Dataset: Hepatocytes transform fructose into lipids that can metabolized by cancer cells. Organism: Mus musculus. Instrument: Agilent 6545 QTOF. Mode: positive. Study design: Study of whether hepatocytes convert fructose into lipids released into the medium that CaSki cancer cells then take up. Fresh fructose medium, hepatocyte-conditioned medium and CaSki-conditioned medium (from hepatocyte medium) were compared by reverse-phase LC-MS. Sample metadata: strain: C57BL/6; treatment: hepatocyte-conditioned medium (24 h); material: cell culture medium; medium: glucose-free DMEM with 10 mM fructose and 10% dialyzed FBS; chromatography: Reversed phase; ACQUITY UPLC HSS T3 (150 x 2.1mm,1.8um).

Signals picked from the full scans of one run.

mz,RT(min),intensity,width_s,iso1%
1672.6,3.10,2.8e2,7,-
515.9,3.11,4.3e2,5,-
477.3,3.13,2.7e2,8,-
493.4,3.14,5.5e2,9,-
937.6,3.14,3.1e2,5,-
471.3,3.15,4.9e2,11,-
936.6,3.16,5.6e2,14,-
331.2,3.18,5.2e2,6,-
893.5,3.18,4.2e2,11,-
937.6,3.19,2.5e2,3,-
214.9,3.21,3.3e2,8,-
484.4,3.21,2.9e2,9,-
880.7,3.26,3.2e2,10,-
1254.7,3.26,2.9e2,13,-
449.3,3.27,5.4e2,11,-
1166.7,3.28,3.2e2,4,-
880.8,3.29,2.8e2,3,-
258.3,3.29,3.9e2,11,-
588.8,3.29,3.8e2,11,-
849.5,3.29,3.7e2,10,-
572.4,3.29,2.9e2,5,-
836.6,3.30,4.1e2,10,-
242.9,3.31,5.3e2,24,-
805.5,3.31,4.0e2,8,-
529.4,3.31,3.5e2,24,-
566.8,3.31,3.4e2,6,-
427.3,3.32,3.9e2,8,-
761.5,3.33,3.4e2,11,-
1342.7,3.36,2.9e2,7,-
528.4,3.38,2.5e2,7,-
880.8,3.40,2.9e2,5,-
1518.6,3.41,2.7e2,3,-
749.5,3.42,3.2e2,6,-
1452.7,3.43,3.3e2,24,-
786.8,3.46,2.6e2,3,-
502.4,3.52,4.7e2,12,-
672.4,3.52,4.2e2,21,-
661.5,3.54,3.8e2,7,-
269.3,3.58,4.5e2,9,-
390.9,3.59,4.1e2,39,-
